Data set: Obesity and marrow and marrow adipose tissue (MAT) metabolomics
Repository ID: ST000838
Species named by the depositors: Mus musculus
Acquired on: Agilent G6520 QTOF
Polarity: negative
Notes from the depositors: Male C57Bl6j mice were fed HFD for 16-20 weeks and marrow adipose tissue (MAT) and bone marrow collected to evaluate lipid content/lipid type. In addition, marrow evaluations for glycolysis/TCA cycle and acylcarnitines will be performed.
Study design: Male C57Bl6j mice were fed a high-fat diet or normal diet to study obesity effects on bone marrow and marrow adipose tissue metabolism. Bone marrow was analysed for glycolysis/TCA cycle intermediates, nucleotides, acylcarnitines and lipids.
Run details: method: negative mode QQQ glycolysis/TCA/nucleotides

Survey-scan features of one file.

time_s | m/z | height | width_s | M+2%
1982 | 515.288 | 4.3e2 | 28 | -
1982 | 463.271 | 3.5e2 | 6 | -
1983 | 168.989 | 6.0e2 | 32 | -
1983 | 372.868 | 3.7e2 | 26 | -
1984 | 501.268 | 5.9e2 | 16 | -
1984 | 208.071 | 4.2e2 | 8 | -
1985 | 346.878 | 6.5e2 | 113 | -
1985 | 259.920 | 5.1e2 | 10 | -
1985 | 209.938 | 4.3e2 | 8 | -
1985 | 180.991 | 3.4e2 | 15 | -
1988 | 265.145 | 5.5e2 | 8 | -
1988 | 356.995 | 4.3e2 | 30 | -
1988 | 297.154 | 3.5e2 | 8 | -
1988 | 412.823 | 3.0e2 | 12 | -
1989 | 259.924 | 3.8e2 | 6 | -
1989 | 430.974 | 3.5e2 | 13 | -
1989 | 230.988 | 3.5e2 | 10 | -
1991 | 513.297 | 4.5e2 | 13 | -
1991 | 367.889 | 3.7e2 | 16 | -
1993 | 314.908 | 5.5e2 | 35 | -
1993 | 257.931 | 4.9e2 | 17 | -
1993 | 153.869 | 4.3e2 | 9 | -
1994 | 194.906 | 7.9e2 | 27 | -
1994 | 164.835 | 7.7e2 | 10 | -
1994 | 501.263 | 5.4e2 | 21 | -
1994 | 269.246 | 4.6e2 | 17 | -
1996 | 329.094 | 5.9e2 | 46 | -
1996 | 261.057 | 5.7e2 | 10 | -
1997 | 327.017 | 6.8e2 | 92 | -
1997 | 470.256 | 6.6e2 | 62 | -
1997 | 270.899 | 5.2e2 | 8 | -
1998 | 529.286 | 4.5e2 | 15 | -
1998 | 335.901 | 4.3e2 | 8 | -
1999 | 330.926 | 7.4e2 | 9 | -
1999 | 461.265 | 6.0e2 | 7 | -
1999 | 486.247 | 5.4e2 | 15 | -
1999 | 402.997 | 4.5e2 | 9 | -
2000 | 116.072 | 5.6e2 | 37 | -
2001 | 502.259 | 4.4e2 | 12 | -
2001 | 515.276 | 4.2e2 | 6 | -
2001 | 380.977 | 3.8e2 | 11 | -
2002 | 176.044 | 6.9e2 | 55 | -
2002 | 293.892 | 6.5e2 | 30 | -
2003 | 325.186 | 5.0e2 | 8 | -
2003 | 164.838 | 4.4e2 | 6 | -
2003 | 230.986 | 4.1e2 | 7 | -
2004 | 153.867 | 4.7e2 | 5 | -
2004 | 332.917 | 4.2e2 | 17 | -
2005 | 311.169 | 7.9e2 | 28 | -
2005 | 289.908 | 6.9e2 | 31 | -
2005 | 430.971 | 3.3e2 | 9 | -
2006 | 259.927 | 4.3e2 | 8 | -
2006 | 444.238 | 4.2e2 | 11 | -
2006 | 288.064 | 3.1e2 | 9 | -
2007 | 421.228 | 6.0e2 | 13 | -
2007 | 289.912 | 5.7e2 | 6 | -
2007 | 270.898 | 5.6e2 | 9 | -
2008 | 309.102 | 3.5e2 | 13 | -
2008 | 397.867 | 3.2e2 | 9 | -
2009 | 265.147 | 4.6e2 | 17 | -
2009 | 463.272 | 3.5e2 | 7 | -
2010 | 461.264 | 7.4e2 | 13 | -
2010 | 270.902 | 6.7e2 | 8 | -
2010 | 199.805 | 6.4e2 | 25 | -
2010 | 663.336 | 3.4e2 | 7 | -
2012 | 501.268 | 5.1e2 | 22 | -
2012 | 474.846 | 3.6e2 | 17 | -
2012 | 348.875 | 3.3e2 | 25 | -
2013 | 294.890 | 5.2e2 | 15 | -
2014 | 227.202 | 7.0e2 | 89 | -
2014 | 259.923 | 5.4e2 | 9 | -
2014 | 337.895 | 4.0e2 | 8 | -
2015 | 119.032 | 6.3e2 | 23 | -
2015 | 180.987 | 3.5e2 | 11 | -
2016 | 274.053 | 7.0e2 | 16 | -
2016 | 325.184 | 6.2e2 | 28 | -
2016 | 257.930 | 5.9e2 | 11 | -
2016 | 241.217 | 4.9e2 | 16 | -
2016 | 474.840 | 4.5e2 | 12 | -
2016 | 269.247 | 4.2e2 | 7 | -
2016 | 341.034 | 3.5e2 | 15 | -
2017 | 174.955 | 7.2e2 | 70 | -
2017 | 253.221 | 4.9e2 | 10 | -
2017 | 265.151 | 4.3e2 | 6 | -
2018 | 248.045 | 5.7e2 | 14 | -
2018 | 472.248 | 4.7e2 | 16 | -
2018 | 380.976 | 4.6e2 | 13 | -
2019 | 209.934 | 8.6e2 | 80 | -
2021 | 388.132 | 4.4e2 | 8 | -
2022 | 290.909 | 4.9e2 | 9 | -
2023 | 289.910 | 6.3e2 | 22 | -
2023 | 294.886 | 3.4e2 | 10 | -
2023 | 402.996 | 3.3e2 | 8 | -
2024 | 311.907 | 8.9e2 | 40 | -
2024 | 153.868 | 5.2e2 | 13 | -
2024 | 270.905 | 4.4e2 | 5 | -
2025 | 327.021 | 5.6e2 | 8 | -
2025 | 371.870 | 3.9e2 | 8 | -
2025 | 350.866 | 3.4e2 | 9 | -
2026 | 486.252 | 3.4e2 | 15 | -
2027 | 293.892 | 7.1e2 | 34 | -
2027 | 352.860 | 5.6e2 | 14 | -
2028 | 311.168 | 8.6e2 | 22 | -
2028 | 168.990 | 6.3e2 | 27 | -
2028 | 489.279 | 5.9e2 | 21 | -
2028 | 515.272 | 4.0e2 | 6 | -
2028 | 177.044 | 3.9e2 | 4 | -
2029 | 272.885 | 8.6e2 | 23 | -
2029 | 330.921 | 8.0e2 | 132 | -
2029 | 253.217 | 5.7e2 | 28 | -
2029 | 230.987 | 4.1e2 | 47 | -
2030 | 339.034 | 7.2e2 | 73 | -
2030 | 327.016 | 6.7e2 | 15 | -
2030 | 274.051 | 4.3e2 | 6 | -
2031 | 488.279 | 3.7e2 | 11 | -
2031 | 380.974 | 3.7e2 | 9 | -
2031 | 513.292 | 3.5e2 | 8 | -
2032 | 270.898 | 5.9e2 | 7 | -
2032 | 442.866 | 4.0e2 | 42 | -
2033 | 345.093 | 4.5e2 | 18 | -
2033 | 253.018 | 3.6e2 | 18 | -
2034 | 356.992 | 3.7e2 | 12 | -
2035 | 348.880 | 3.5e2 | 8 | -
2036 | 311.172 | 6.5e2 | 15 | -
2036 | 503.276 | 5.4e2 | 29 | -
2036 | 248.045 | 4.6e2 | 8 | -
2036 | 585.342 | 4.5e2 | 50 | -
2037 | 337.898 | 4.8e2 | 22 | -
2037 | 325.182 | 4.8e2 | 10 | -
2038 | 176.046 | 7.9e2 | 20 | -
2038 | 461.274 | 6.2e2 | 7 | -
2038 | 198.953 | 5.8e2 | 8 | -
2038 | 365.887 | 5.6e2 | 6 | -
2038 | 241.218 | 4.7e2 | 32 | -
2039 | 116.072 | 6.3e2 | 25 | -
2039 | 489.275 | 5.3e2 | 11 | -
2039 | 153.868 | 4.2e2 | 20 | -
2039 | 332.915 | 3.4e2 | 11 | -
2040 | 337.902 | 4.9e2 | 24 | -
2040 | 501.261 | 4.7e2 | 35 | -
2041 | 289.906 | 6.2e2 | 15 | -
2041 | 352.858 | 5.3e2 | 23 | -
2041 | 130.992 | 4.6e2 | 44 | -
2041 | 430.974 | 3.8e2 | 20 | -
2041 | 371.867 | 3.4e2 | 12 | -
2042 | 461.266 | 5.8e2 | 18 | -
2042 | 515.280 | 4.5e2 | 12 | -
2042 | 380.977 | 4.0e2 | 12 | -
2043 | 269.249 | 4.2e2 | 24 | -
2044 | 171.140 | 5.1e2 | 16 | -
2045 | 257.930 | 4.7e2 | 22 | -
2045 | 329.095 | 4.4e2 | 17 | -
2045 | 198.956 | 4.2e2 | 15 | -
2047 | 111.003 | 4.5e2 | 7 | -
2047 | 335.906 | 4.3e2 | 13 | -
2048 | 470.251 | 4.3e2 | 15 | -
2048 | 313.908 | 3.5e2 | 13 | -
2048 | 444.243 | 3.1e2 | 9 | -
2050 | 253.219 | 4.8e2 | 8 | -
2050 | 136.935 | 2.8e2 | 10 | -
2051 | 199.805 | 6.3e2 | 41 | -
2051 | 332.919 | 3.7e2 | 10 | -
2052 | 285.103 | 3.2e2 | 9 | -
2053 | 274.052 | 5.5e2 | 6 | -
2054 | 327.017 | 6.2e2 | 28 | -
2056 | 194.906 | 8.3e2 | 78 | -
2056 | 486.257 | 3.9e2 | 18 | -
2056 | 348.879 | 3.1e2 | 11 | -
2057 | 282.255 | 3.6e2 | 13 | -
2058 | 270.900 | 7.0e2 | 30 | -
2058 | 489.279 | 6.6e2 | 21 | -
2058 | 253.221 | 5.5e2 | 9 | -
2058 | 474.845 | 3.1e2 | 8 | -
2059 | 164.836 | 6.9e2 | 66 | -
2059 | 173.958 | 6.8e2 | 62 | -
2060 | 116.070 | 4.4e2 | 12 | -
2061 | 119.033 | 5.7e2 | 19 | -
2061 | 442.865 | 4.7e2 | 7 | -
2061 | 502.257 | 4.2e2 | 12 | -
2061 | 112.051 | 3.6e2 | 14 | -
2062 | 136.891 | 6.8e2 | 55 | -
2062 | 294.890 | 5.4e2 | 27 | -
2062 | 529.293 | 3.7e2 | 18 | -
2062 | 380.979 | 3.1e2 | 10 | -
2063 | 350.865 | 3.2e2 | 13 | -
2063 | 193.055 | 3.0e2 | 8 | -
2064 | 501.261 | 5.3e2 | 8 | -
2065 | 293.891 | 6.0e2 | 30 | -
2065 | 198.954 | 5.5e2 | 15 | -
2065 | 208.071 | 3.7e2 | 8 | -
2065 | 260.920 | 3.0e2 | 12 | -
2066 | 279.233 | 8.4e2 | 118 | -
2066 | 311.169 | 7.6e2 | 25 | -
2066 | 503.268 | 4.3e2 | 5 | -
2067 | 230.984 | 3.5e2 | 7 | -
2068 | 270.899 | 5.2e2 | 13 | -
2069 | 261.057 | 6.3e2 | 74 | -
2069 | 153.869 | 3.9e2 | 17 | -
2071 | 396.867 | 7.5e2 | 30 | -
2071 | 621.328 | 3.4e2 | 9 | -
2071 | 309.103 | 3.3e2 | 8 | -
2072 | 345.092 | 5.2e2 | 39 | -
2072 | 171.138 | 4.6e2 | 23 | -
2072 | 269.248 | 4.4e2 | 13 | -
2072 | 297.149 | 3.4e2 | 11 | -
2073 | 289.908 | 7.6e2 | 13 | -
2073 | 272.888 | 6.9e2 | 11 | -
2073 | 488.278 | 4.0e2 | 18 | -
2073 | 380.975 | 3.5e2 | 7 | -
2074 | 274.052 | 6.9e2 | 18 | -
2074 | 176.045 | 6.9e2 | 48 | -
2075 | 339.037 | 5.9e2 | 11 | -
2075 | 257.929 | 5.4e2 | 20 | -
2076 | 168.989 | 6.1e2 | 59 | -
2076 | 339.034 | 5.4e2 | 9 | -
2076 | 316.063 | 3.5e2 | 5 | -
2077 | 367.887 | 3.6e2 | 20 | -
2078 | 501.260 | 5.5e2 | 13 | -
2078 | 294.889 | 3.9e2 | 9 | -
2078 | 486.257 | 3.4e2 | 10 | -
2078 | 472.243 | 3.1e2 | 12 | -
2078 | 337.897 | 3.1e2 | 7 | -
2079 | 325.183 | 6.1e2 | 21 | -
2080 | 279.231 | 7.6e2 | 15 | -
2080 | 248.045 | 6.3e2 | 26 | -
2080 | 119.034 | 5.0e2 | 16 | -
2080 | 503.276 | 4.7e2 | 18 | -
2081 | 402.996 | 3.6e2 | 14 | -
2082 | 130.993 | 4.7e2 | 20 | -
2083 | 112.050 | 4.2e2 | 13 | -
2084 | 352.855 | 4.1e2 | 5 | -
2084 | 253.221 | 4.0e2 | 10 | -
2085 | 253.217 | 7.3e2 | 33 | -
2085 | 269.250 | 4.7e2 | 6 | -
2085 | 153.869 | 3.6e2 | 10 | -
2085 | 227.204 | 6.0e2 | 12 | -
2085 | 311.904 | 5.5e2 | 13 | -
2086 | 327.023 | 6.4e2 | 8 | -
2086 | 489.276 | 4.7e2 | 14 | -
2086 | 585.343 | 4.2e2 | 18 | -
2086 | 335.904 | 3.4e2 | 8 | -
2086 | 332.920 | 3.1e2 | 10 | -
2087 | 348.878 | 5.4e2 | 9 | -
2088 | 330.974 | 5.2e2 | 14 | -
2088 | 515.283 | 4.3e2 | 19 | -
2088 | 293.895 | 3.8e2 | 11 | -
2090 | 314.907 | 5.3e2 | 13 | -
2090 | 259.923 | 3.7e2 | 9 | -
2091 | 261.059 | 6.2e2 | 15 | -
2091 | 489.283 | 5.0e2 | 9 | -
2091 | 529.294 | 3.2e2 | 10 | -
2091 | 388.137 | 2.8e2 | 5 | -
2092 | 274.056 | 4.1e2 | 11 | -
2092 | 402.993 | 3.1e2 | 7 | -
2093 | 282.251 | 3.1e2 | 7 | -
2096 | 380.976 | 3.9e2 | 16 | -
